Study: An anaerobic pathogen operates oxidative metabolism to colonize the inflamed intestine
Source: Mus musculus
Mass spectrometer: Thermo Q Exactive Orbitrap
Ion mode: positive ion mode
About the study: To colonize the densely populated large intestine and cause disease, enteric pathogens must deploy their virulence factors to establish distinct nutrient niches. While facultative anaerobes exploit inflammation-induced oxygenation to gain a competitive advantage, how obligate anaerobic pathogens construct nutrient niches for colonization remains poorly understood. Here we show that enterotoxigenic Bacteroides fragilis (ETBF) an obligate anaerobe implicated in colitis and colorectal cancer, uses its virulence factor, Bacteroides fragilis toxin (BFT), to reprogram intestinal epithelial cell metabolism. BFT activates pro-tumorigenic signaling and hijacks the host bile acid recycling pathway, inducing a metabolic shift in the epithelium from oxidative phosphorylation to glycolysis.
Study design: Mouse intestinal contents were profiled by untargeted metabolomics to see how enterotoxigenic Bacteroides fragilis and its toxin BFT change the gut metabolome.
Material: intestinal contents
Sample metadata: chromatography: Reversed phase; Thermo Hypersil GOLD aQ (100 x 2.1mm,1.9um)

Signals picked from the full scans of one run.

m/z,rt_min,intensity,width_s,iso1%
252.1450,1.66,4.8e6,3,25
260.1970,1.66,2.7e6,3,14
253.1184,1.66,2.1e6,3,11
196.0970,1.66,1.3e6,3,13
232.1294,1.66,4.4e6,3,11
503.2826,1.66,3.9e6,3,21
247.1290,1.66,3.3e6,3,10
266.1864,1.66,2.4e6,3,17
290.1710,1.66,8.6e5,5,-
246.1450,1.67,4.8e6,3,12
132.0656,1.67,1.5e6,3,-
170.0925,1.67,9.6e5,3,-
230.6295,1.67,8.9e5,3,29
345.2245,1.67,8.6e5,2,13
173.1161,1.67,8.0e5,2,-
132.1020,1.68,4.6e6,1,-
156.0656,1.68,8.8e5,5,-
180.1364,1.68,3.2e6,3,19
147.6126,1.68,2.6e6,3,-
139.0993,1.68,1.8e6,3,-
198.0875,1.68,1.2e6,3,12
232.0453,1.68,1.4e6,4,11
230.6421,1.68,1.1e6,3,23
294.2177,1.69,6.4e6,3,17
183.1130,1.69,1.0e6,3,16
460.2767,1.69,7.9e5,3,23
331.1849,1.70,2.8e6,3,27
137.0459,1.70,6.4e6,3,6
276.1554,1.70,1.4e6,3,14
371.2289,1.71,1.5e6,5,-
344.6904,1.71,1.7e6,3,38
194.1395,1.72,2.0e6,3,18
387.2713,1.72,1.1e6,3,19
281.6346,1.72,1.5e6,4,26
193.1086,1.72,9.5e5,3,13
212.1156,1.74,1.7e6,2,-
184.0605,1.74,1.4e6,1,-
198.0762,1.74,1.2e6,5,11
237.0904,1.74,1.1e6,3,12
254.1611,1.74,2.1e6,3,12
359.2651,1.74,1.9e6,3,18
202.1187,1.74,9.6e5,3,18
403.2299,1.74,9.2e5,3,17
180.1364,1.75,3.9e6,3,22
288.2030,1.75,1.7e6,3,13
118.0862,1.75,2.1e6,6,-
200.1031,1.75,2.0e6,3,9
620.2033,1.76,1.0e6,4,27
184.0606,1.76,4.8e6,3,8
229.1185,1.76,3.1e6,4,11
127.0502,1.76,2.0e6,3,6
299.0819,1.76,1.2e6,3,-
261.1446,1.78,5.4e6,3,12
253.0819,1.78,2.8e6,3,11
233.1133,1.78,1.9e6,3,12
140.0343,1.78,1.7e6,3,7
264.1013,1.78,1.1e6,4,-
160.0969,1.78,6.2e6,3,8
247.1290,1.78,5.4e6,3,11
284.1241,1.78,8.3e5,4,14
190.1075,1.78,1.8e6,4,-
260.1606,1.78,1.5e6,4,15
446.2609,1.78,1.3e6,3,19
223.6342,1.79,1.9e6,3,-
140.0819,1.80,4.8e6,1,-
244.2021,1.80,1.1e6,4,-
234.0874,1.81,2.0e6,3,11
238.1474,1.81,1.8e6,3,23
140.0819,1.82,6.2e6,2,6
273.1445,1.82,1.2e6,3,15
187.1555,1.82,7.8e6,3,9
217.1548,1.82,2.5e6,4,11
98.5122,1.82,1.6e6,13,-
475.2875,1.82,1.4e6,3,20
283.1401,1.83,2.0e6,3,12
402.2711,1.83,1.2e6,4,20
342.1659,1.83,2.4e6,3,15
201.6393,1.83,1.1e6,3,23
278.1169,1.83,8.2e5,4,-
146.0813,1.84,1.5e6,3,-
188.0918,1.84,1.3e6,1,-
294.2176,1.84,2.0e6,3,19
220.1180,1.84,9.4e5,3,12
169.0609,1.84,8.8e5,3,9
260.1969,1.85,4.5e6,3,12
188.0918,1.85,1.5e6,3,14
294.1546,1.85,7.9e5,9,-
207.0799,1.86,2.2e6,3,-
133.0990,1.86,1.2e6,3,11
281.1497,1.86,8.0e5,4,27
87.1002,1.87,3.4e6,2,-
212.1030,1.87,3.4e6,2,-
494.2102,1.88,7.2e6,3,22
377.8548,1.88,1.4e6,3,-
348.1765,1.88,8.2e5,4,17
271.1288,1.89,1.0e6,3,16
228.0503,1.89,3.4e6,4,9
237.0870,1.89,1.1e6,3,-
221.0956,1.90,2.0e6,4,11
212.1031,1.90,4.9e6,3,-
